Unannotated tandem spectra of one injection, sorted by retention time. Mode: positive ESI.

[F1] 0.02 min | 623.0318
Peak m/z|rel_int
289.9441|69
331.9538|104
351.9607|75
393.9704|200
413.9774|169
415.9739|119
455.9878|191
457.9849|72
475.9935|195
477.9900|366
540.0060|950
541.0098|116
558.0172|341
623.0325|1000

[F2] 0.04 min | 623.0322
Peak m/z|rel_int
290.9283|54
331.9536|94
351.9604|71
393.9706|176
413.9782|127
415.9706|128
455.9866|172
457.9830|60
475.9930|195
477.9901|360
540.0061|932
541.0084|115
558.0173|283
623.0331|1000

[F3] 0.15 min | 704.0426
Peak m/z|rel_int
300.0542|49
301.9300|43
582.0153|153
602.0228|240
622.0347|63
639.9694|55
644.0111|1000
645.0199|95
665.9745|61
685.9666|45

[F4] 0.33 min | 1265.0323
Peak m/z|rel_int
577.7758|50
622.0376|102
644.0107|1000
644.2689|51
645.0164|257

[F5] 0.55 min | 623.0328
Peak m/z|rel_int
289.9437|60
331.9537|80
351.9604|78
393.9709|196
413.9759|130
415.9727|115
455.9867|151
457.9833|66
475.9932|167
477.9894|358
540.0065|944
541.0077|105
558.0181|348
623.0321|1000

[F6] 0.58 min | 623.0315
Peak m/z|rel_int
289.9424|55
331.9554|99
351.9606|83
393.9708|218
413.9781|135
415.9743|131
455.9869|171
457.9836|54
475.9934|201
477.9891|345
540.0059|966
541.0091|125
558.0175|322
623.0326|1000

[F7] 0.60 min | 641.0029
Peak m/z|rel_int
377.8324|81
444.0595|83
518.0141|112
602.0232|1000
603.0063|119
603.0421|116
641.0020|181

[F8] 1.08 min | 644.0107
Peak m/z|rel_int
206.9693|53
268.1226|65
268.9472|51
268.9835|69
373.1367|65
391.9633|55
455.9858|86
537.9947|77
540.0057|52
582.0307|66
602.0258|530
603.0301|90
637.9730|85
644.0126|1000

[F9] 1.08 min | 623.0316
Peak m/z|rel_int
289.9444|64
331.9538|118
351.9592|101
393.9716|208
413.9771|143
415.9731|121
455.9874|177
457.9835|65
475.9939|218
477.9897|356
540.0061|961
541.0068|123
558.0165|286
623.0323|1000

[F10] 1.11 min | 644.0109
Peak m/z|rel_int
175.0363|68
393.9639|59
582.0171|70
602.0193|392
603.0172|52
639.9578|51
644.0134|1000

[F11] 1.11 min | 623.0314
Peak m/z|rel_int
289.9434|79
331.9539|107
351.9586|83
393.9699|204
413.9765|136
415.9718|123
455.9863|172
457.9818|58
475.9943|207
477.9894|362
540.0064|977
541.0068|105
558.0156|329
623.0318|1000

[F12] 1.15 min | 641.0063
Peak m/z|rel_int
515.7814|126
602.0184|1000
603.0381|354
641.0112|188

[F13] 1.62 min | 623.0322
Peak m/z|rel_int
289.9438|58
331.9544|109
351.9608|68
393.9702|157
395.9648|49
413.9774|122
415.9734|133
455.9881|161
475.9937|210
477.9888|370
540.0062|890
541.0084|104
558.0162|323
623.0317|1000

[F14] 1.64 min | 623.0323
Peak m/z|rel_int
289.9428|56
331.9536|101
351.9603|69
393.9707|161
413.9757|119
415.9710|132
455.9869|172
457.9828|65
475.9938|220
477.9897|365
540.0065|960
541.0100|118
558.0156|341
623.0316|1000

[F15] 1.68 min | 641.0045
Peak m/z|rel_int
502.9835|125
520.7668|121
602.0239|1000
603.0278|278
640.9949|171

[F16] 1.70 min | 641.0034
Peak m/z|rel_int
518.0073|121
602.0215|1000

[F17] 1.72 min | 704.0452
Peak m/z|rel_int
102.9772|72
477.0177|48
529.7944|49
582.0105|58
602.0187|187
629.1206|48
644.0124|1000
645.0153|168
685.9710|136

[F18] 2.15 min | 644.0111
Peak m/z|rel_int
289.9408|52
436.9516|53
518.0103|51
602.0192|304
603.0156|61
644.0114|1000

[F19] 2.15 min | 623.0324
Peak m/z|rel_int
289.9432|57
331.9531|84
351.9620|67
393.9702|198
413.9767|117
415.9724|135
455.9874|167
457.9823|62
475.9926|187
477.9901|355
540.0063|941
541.0056|115
558.0165|321
623.0323|1000

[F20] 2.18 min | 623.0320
Peak m/z|rel_int
289.9424|48
331.9538|86
351.9601|74
393.9698|163
413.9775|100
415.9742|121
455.9877|169
457.9833|61
475.9941|202
477.9892|327
540.0054|892
541.0082|105
558.0169|268
623.0319|1000

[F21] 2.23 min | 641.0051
Peak m/z|rel_int
472.3853|174
602.0261|1000
603.0248|196

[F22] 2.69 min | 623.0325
Peak m/z|rel_int
289.9428|53
331.9543|118
351.9594|81
353.9550|55
393.9701|222
413.9762|135
415.9720|109
455.9868|210
475.9926|224
477.9889|374
540.0058|1000
541.0079|115
558.0168|319
623.0317|964

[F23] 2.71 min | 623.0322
Peak m/z|rel_int
289.9443|61
331.9547|107
351.9612|80
393.9701|198
413.9752|121
415.9718|112
455.9876|181
457.9839|57
475.9943|204
477.9896|346
540.0068|881
541.0084|113
558.0173|286
623.0322|1000

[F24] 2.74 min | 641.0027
Peak m/z|rel_int
414.0190|53
518.0131|57
520.0113|77
538.0406|61
540.0099|100
564.0513|65
582.0073|53
602.0200|1000
603.0311|135

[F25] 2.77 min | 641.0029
Peak m/z|rel_int
305.9659|66
562.0161|63
582.0229|90
602.0282|1000
603.0230|134
638.0078|66
641.0067|161

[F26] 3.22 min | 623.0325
Peak m/z|rel_int
289.9441|61
331.9532|90
351.9591|70
393.9706|178
413.9766|119
415.9731|115
455.9880|179
457.9826|49
475.9944|180
477.9899|338
540.0056|884
541.0077|98
558.0175|285
623.0316|1000

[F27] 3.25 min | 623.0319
Peak m/z|rel_int
289.9432|55
331.9538|90
351.9609|59
393.9703|178
413.9768|128
415.9719|100
455.9880|194
457.9809|44
475.9941|199
477.9902|364
540.0060|944
541.0088|114
558.0181|312
623.0321|1000

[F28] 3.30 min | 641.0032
Peak m/z|rel_int
166.9624|83
602.0209|1000
603.0284|79
641.0047|123

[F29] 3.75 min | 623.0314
Peak m/z|rel_int
289.9427|45
331.9542|87
351.9612|74
393.9708|179
413.9766|132
415.9718|126
455.9877|170
457.9844|53
475.9930|180
477.9891|318
540.0067|895
541.0088|100
558.0177|291
623.0319|1000

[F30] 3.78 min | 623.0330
Peak m/z|rel_int
331.9537|104
351.9609|69
393.9704|184
395.9647|45
413.9780|125
415.9728|135
455.9865|168
457.9833|57
475.9924|202
477.9900|349
540.0063|897
541.0086|120
558.0172|299
623.0322|1000

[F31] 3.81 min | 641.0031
Peak m/z|rel_int
316.9053|133
434.9635|128
602.0211|1000
638.2377|121
641.0056|201

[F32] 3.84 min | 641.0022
Peak m/z|rel_int
226.9202|105
428.0763|106
498.0114|111
540.0027|106
601.9285|122
602.0168|1000
603.0253|187
622.0398|102
631.0050|102

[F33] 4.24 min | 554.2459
Peak m/z|rel_int
148.0042|65
254.0038|92
414.2754|48
462.2624|47
484.2324|131
500.2052|91
516.1801|100
517.1956|60
518.2214|111
520.2592|59
536.2269|163
537.2302|121
538.2337|73
554.2467|1000

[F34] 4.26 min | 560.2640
Peak m/z|rel_int
131.0882|18
143.0849|17
148.0085|15
163.0067|16
246.0249|15
255.2178|16
504.3193|21
516.1813|49
517.1857|15
536.2262|15
554.2451|25
558.2391|26
560.2645|1000

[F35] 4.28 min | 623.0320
Peak m/z|rel_int
289.9447|61
331.9540|118
351.9608|85
393.9703|215
413.9762|166
415.9738|141
455.9875|218
457.9821|74
475.9949|240
477.9890|414
540.0056|969
541.0087|118
558.0164|365
623.0321|1000

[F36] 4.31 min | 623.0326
Peak m/z|rel_int
289.9431|73
331.9549|107
351.9598|86
393.9712|192
413.9764|130
415.9727|149
455.9864|162
457.9849|69
475.9941|219
477.9899|358
540.0063|1000
541.0087|124
558.0165|331
623.0323|997

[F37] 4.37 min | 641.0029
Peak m/z|rel_int
135.0054|140
212.9128|130
455.9994|129
518.0037|246
602.0209|1000
615.2817|238

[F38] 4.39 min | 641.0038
Peak m/z|rel_int
326.8488|100
539.9845|97
544.2846|107
602.0228|1000
603.0168|293

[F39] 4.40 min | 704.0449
Peak m/z|rel_int
268.1497|54
275.0201|56
401.0216|52
602.0193|140
622.0226|68
644.0076|1000
645.0295|74

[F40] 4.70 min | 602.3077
Peak m/z|rel_int
151.9817|72
254.0030|60
544.2081|84
544.2650|133
600.2993|397
602.3110|1000

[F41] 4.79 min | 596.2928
Peak m/z|rel_int
127.1142|19
148.0036|29
165.1429|17
450.8926|21
534.2199|24
542.2692|30
543.2688|23
558.2479|16
560.2747|31
576.2433|19
578.2838|117
579.2935|50
594.2636|15
596.2940|1000

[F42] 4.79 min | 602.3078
Peak m/z|rel_int
406.1817|34
546.3083|28
558.0145|20
581.3071|20
596.2900|38
598.2874|31
600.2949|53
602.3102|1000

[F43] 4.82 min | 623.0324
Peak m/z|rel_int
289.9426|56
331.9517|115
351.9587|80
393.9703|204
413.9756|119
415.9722|139
455.9867|187
457.9824|61
475.9936|230
477.9889|407
540.0056|967
541.0090|112
558.0165|341
623.0319|1000

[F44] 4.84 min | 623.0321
Peak m/z|rel_int
289.9433|69
331.9544|81
351.9593|87
393.9704|215
413.9774|137
415.9731|133
455.9865|197
457.9821|65
475.9929|250
477.9887|355
540.0062|980
541.0091|126
558.0159|358
623.0322|1000

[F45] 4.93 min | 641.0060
Peak m/z|rel_int
204.0559|155
321.2159|147
530.9376|137
582.0318|157
602.0212|1000
603.0154|253

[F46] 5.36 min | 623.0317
Peak m/z|rel_int
289.9423|56
331.9543|101
351.9597|85
393.9702|182
413.9767|114
415.9721|118
455.9868|168
457.9832|51
475.9946|203
477.9889|332
540.0061|907
541.0095|93
558.0169|301
623.0327|1000

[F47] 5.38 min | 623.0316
Peak m/z|rel_int
289.9450|61
331.9537|116
351.9600|83
393.9711|206
413.9774|130
415.9722|139
455.9878|200
457.9825|59
475.9937|237
477.9890|395
540.0063|993
541.0073|122
558.0161|314
623.0320|1000

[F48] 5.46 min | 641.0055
Peak m/z|rel_int
400.9908|290
602.0213|1000

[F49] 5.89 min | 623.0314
Peak m/z|rel_int
289.9432|56
331.9535|114
351.9591|82
393.9707|225
413.9784|136
415.9728|145
455.9886|205
457.9827|55
475.9945|205
477.9895|384
540.0064|1000
541.0087|101
558.0171|303
623.0323|885

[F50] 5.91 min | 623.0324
Peak m/z|rel_int
289.9427|65
331.9533|115
351.9602|64
393.9707|231
413.9774|136
415.9735|118
455.9884|200
457.9826|54
475.9926|254
477.9909|370
540.0057|989
541.0111|123
558.0186|316
623.0326|1000

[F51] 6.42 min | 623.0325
Peak m/z|rel_int
289.9416|61
331.9549|102
351.9608|64
393.9709|198
413.9779|132
415.9722|115
455.9868|192
457.9863|71
475.9935|228
477.9894|353
540.0060|938
541.0059|113
558.0175|278
623.0321|1000

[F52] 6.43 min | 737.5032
Peak m/z|rel_int
130.9821|23
184.0740|121
185.0777|43
231.0050|21
520.1801|20
737.5001|1000

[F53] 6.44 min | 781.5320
Peak m/z|rel_int
133.0773|62
146.9804|189
184.0738|923
185.0775|62
187.1076|68
468.2958|53
591.3610|57
599.5108|99
600.5149|68
723.4857|61
781.5303|1000

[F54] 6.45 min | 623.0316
Peak m/z|rel_int
289.9430|70
331.9541|133
351.9608|87
393.9700|242
413.9759|130
415.9715|133
455.9862|218
457.9858|53
475.9934|212
477.9894|374
540.0067|1000
541.0087|102
558.0164|346
623.0322|970

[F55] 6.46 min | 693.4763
Peak m/z|rel_int
182.0847|26
184.0720|102
242.2776|21
397.2016|22
602.0190|22
650.4753|21
693.4716|1000

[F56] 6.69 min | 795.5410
Peak m/z|rel_int
184.0731|215
185.0761|47
328.1108|34
328.9952|30
407.4510|32
651.3502|30
709.9484|37
711.9174|33
729.9537|71
795.5425|1000

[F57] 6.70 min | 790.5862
Peak m/z|rel_int
133.0856|178
136.9220|42
168.0399|45
177.1130|120
183.2079|37
184.0730|1000
185.0730|100
203.9966|36
221.1409|37
547.3295|45
591.3635|76
725.5345|38
729.9296|56
747.9170|40

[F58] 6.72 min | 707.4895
Peak m/z|rel_int
179.1107|8
184.0733|108
185.0783|9
186.0743|8
228.0930|7
229.9681|7
309.0862|7
453.0123|9
479.3355|7
565.3126|7
622.0330|9
644.0098|8
707.4914|1000

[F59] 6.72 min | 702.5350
Peak m/z|rel_int
124.9967|38
133.0870|301
177.1115|195
178.1185|34
184.0740|1000
184.9790|27
185.0749|59
221.1402|87
239.1516|31
265.1638|27
266.1775|27
503.3120|90
504.3148|52
644.0036|88

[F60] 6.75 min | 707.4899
Peak m/z|rel_int
146.0268|14
151.9834|12
184.0746|212
185.0746|28
186.0190|11
302.9807|13
622.0233|19
707.4919|1000

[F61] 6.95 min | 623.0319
Peak m/z|rel_int
289.9437|67
331.9518|103
351.9603|95
393.9697|224
413.9759|156
415.9727|158
455.9872|192
475.9936|230
477.9896|395
478.9899|59
540.0054|1000
541.0083|129
558.0160|304
623.0319|944

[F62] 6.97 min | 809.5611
Peak m/z|rel_int
146.9798|70
184.0729|1000
185.0783|55
186.0756|27
395.1155|28
809.5551|361

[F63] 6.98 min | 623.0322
Peak m/z|rel_int
331.9535|115
351.9604|93
393.9703|235
413.9773|161
415.9717|144
455.9885|203
457.9842|55
475.9938|211
477.9903|400
478.9901|55
540.0066|975
541.0098|110
558.0178|360
623.0323|1000

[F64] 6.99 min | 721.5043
Peak m/z|rel_int
165.1098|22
184.0727|95
185.0831|25
407.1600|20
623.0211|21
721.5079|1000

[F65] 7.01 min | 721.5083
Peak m/z|rel_int
104.1092|18
133.0826|16
177.1144|17
184.0729|109
284.1824|15
721.5066|1000

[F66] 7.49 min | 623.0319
Peak m/z|rel_int
289.9425|74
331.9536|140
351.9603|99
393.9701|199
413.9759|149
415.9738|147
455.9866|187
457.9855|56
475.9950|249
477.9890|373
540.0062|945
541.0081|116
558.0172|316
623.0323|1000

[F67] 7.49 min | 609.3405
Peak m/z|rel_int
144.0797|36
184.0720|97
224.0524|33
283.2642|40
607.3413|46
609.3417|1000

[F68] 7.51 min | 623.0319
Peak m/z|rel_int
289.9447|57
331.9558|90
351.9590|102
393.9716|201
413.9763|145
415.9720|139
455.9877|202
475.9950|227
477.9903|392
478.9895|56
540.0065|1000
541.0112|119
558.0154|290
623.0325|892

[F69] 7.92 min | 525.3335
Peak m/z|rel_int
97.0674|43
140.9026|40
153.0523|41
268.2985|75
329.2537|44
467.2994|57
522.6015|119
525.3308|1000

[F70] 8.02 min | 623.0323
Peak m/z|rel_int
289.9433|69
331.9541|120
351.9604|88
373.9658|55
393.9708|252
413.9785|159
415.9727|138
455.9865|206
475.9939|223
477.9890|414
540.0061|1000
541.0084|121
558.0174|349
623.0322|939

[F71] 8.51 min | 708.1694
Peak m/z|rel_int
127.0565|106
132.1102|103
159.1130|96
184.0737|596
287.0050|125
301.0568|103
356.0647|198
357.0591|103
359.0215|135
361.0269|118
431.0957|131
441.2849|112
637.4174|111
708.1735|1000

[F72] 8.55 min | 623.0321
Peak m/z|rel_int
289.9435|60
331.9528|106
351.9605|66
393.9702|184
413.9776|125
415.9728|117
455.9871|163
457.9833|56
475.9935|237
477.9904|352
540.0062|947
541.0107|118
558.0158|348
623.0322|1000

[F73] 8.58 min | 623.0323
Peak m/z|rel_int
289.9423|67
331.9539|110
351.9602|80
393.9703|228
413.9762|143
415.9733|164
455.9880|187
457.9834|85
475.9940|199
477.9897|383
540.0062|1000
541.0067|123
558.0182|338
623.0331|992

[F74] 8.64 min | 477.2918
Peak m/z|rel_int
97.0686|47
147.1176|137
148.1217|47
195.0205|41
253.0444|1000
254.0443|110
271.0570|132
309.1052|630
310.1122|44
327.1186|97
350.1190|65
365.1644|194
366.1674|80
383.1838|44

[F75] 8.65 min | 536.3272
Peak m/z|rel_int
253.0427|709
254.0473|57
256.2672|58
281.2809|72
282.2796|909
283.2848|129
299.3076|155
309.1044|625
309.2429|52
310.1044|84
327.1062|61
365.1682|1000
366.1764|145
421.2312|121

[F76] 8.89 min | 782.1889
Peak m/z|rel_int
146.9847|34
184.0736|1000
185.0745|55
299.0621|36
301.0593|21
355.0664|29
357.0667|29
389.3038|20
599.5021|24
782.1841|135

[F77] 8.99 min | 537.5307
Peak m/z|rel_int
121.1011|37
216.9874|36
253.0434|72
262.2609|38
281.2938|74
282.2788|1000
283.2818|329
284.2791|58
299.3081|162
300.3059|116
353.1986|34
371.2160|35
499.2781|44

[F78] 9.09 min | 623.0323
Peak m/z|rel_int
289.9435|68
331.9520|108
351.9608|82
393.9706|217
413.9765|142
415.9723|145
455.9883|196
457.9849|63
475.9936|216
477.9893|387
540.0056|988
541.0080|113
558.0161|313
623.0315|1000

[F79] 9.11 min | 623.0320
Peak m/z|rel_int
289.9433|56
331.9545|91
351.9607|78
393.9702|223
413.9768|134
415.9731|124
455.9880|174
457.9828|66
475.9942|213
477.9900|349
540.0066|1000
541.0096|112
558.0152|331
623.0323|911

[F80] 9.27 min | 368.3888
Peak m/z|rel_int
102.0902|103
175.1523|42
181.0829|43
239.0157|47
284.3071|59
324.1623|44
368.3890|1000

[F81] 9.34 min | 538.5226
Peak m/z|rel_int
123.1168|51
252.2712|74
254.2488|48
256.2664|65
264.2672|609
265.2713|197
281.2929|99
282.2800|1000
283.2831|164
284.2850|81
299.3045|120
311.2887|60
371.1586|50
536.5987|51

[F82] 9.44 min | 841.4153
Peak m/z|rel_int
107.0481|289
149.0584|99
163.1128|289
164.1137|78
219.1732|141
415.1706|217
416.1671|75
563.2311|1000
564.2288|401
565.2353|64
619.2908|430
620.2958|195
675.3547|183
676.3503|83

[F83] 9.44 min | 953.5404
Peak m/z|rel_int
149.0600|175
163.1112|349
205.1225|182
415.1767|180
471.2337|109
563.2255|1000
564.2294|486
565.2202|105
619.2927|626
620.2847|256
675.3527|444
676.3542|172
731.4134|452
732.4103|127

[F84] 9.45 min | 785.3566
Peak m/z|rel_int
107.0514|45
149.0588|89
163.1137|105
164.1135|38
184.0737|1000
185.0791|32
219.1750|133
220.1830|29
457.1777|39
563.2257|109
564.2343|77
619.2859|66
620.2912|37
663.4518|32

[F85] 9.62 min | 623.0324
Peak m/z|rel_int
289.9451|66
331.9551|103
351.9601|94
393.9708|225
413.9771|141
415.9729|143
455.9872|182
457.9828|54
475.9939|238
477.9902|388
540.0069|945
541.0092|114
558.0170|329
623.0322|1000

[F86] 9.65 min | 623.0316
Peak m/z|rel_int
289.9442|55
331.9539|115
351.9626|53
393.9713|190
413.9765|141
415.9735|116
455.9875|181
457.9853|58
475.9943|181
477.9892|373
540.0063|930
541.0080|104
558.0172|313
623.0325|1000

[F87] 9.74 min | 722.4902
Peak m/z|rel_int
439.2037|165
495.2658|919
496.2697|273
497.2681|41
551.3286|1000
552.3322|358
553.3342|68
607.3900|831
608.3935|293
609.3973|67
663.4534|448
664.4546|207
665.4590|39
685.4345|362

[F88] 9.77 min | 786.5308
Peak m/z|rel_int
123.0916|46
124.0867|1000
125.0837|155
184.0731|149
439.2004|59
495.2654|380
496.2659|100
551.3273|428
552.3315|135
553.3326|42
607.3910|457
608.3956|143
663.4532|251
664.4554|122

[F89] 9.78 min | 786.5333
Peak m/z|rel_int
123.0906|59
124.0870|1000
125.0831|229
127.0758|29
184.0717|269
439.2061|55
495.2667|253
496.2711|110
551.3262|369
552.3315|134
607.3914|347
608.3966|104
663.4541|200
664.4584|94

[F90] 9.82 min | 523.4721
Peak m/z|rel_int
143.0965|44
240.2298|46
259.0391|38
268.3044|46
448.2384|36
523.4689|1000

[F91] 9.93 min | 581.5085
Peak m/z|rel_int
135.9775|52
255.1176|52
283.2776|59
320.1400|51
357.8894|53
359.9469|60
461.2786|54
579.4309|53
581.5118|1000

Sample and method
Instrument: maXis
Run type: blank
Method: positive ESI, C18, maXis qTOF
Project: BileAcid - AnimalExtracts 88 positive
Keywords: bile acid, animal extract
Accession: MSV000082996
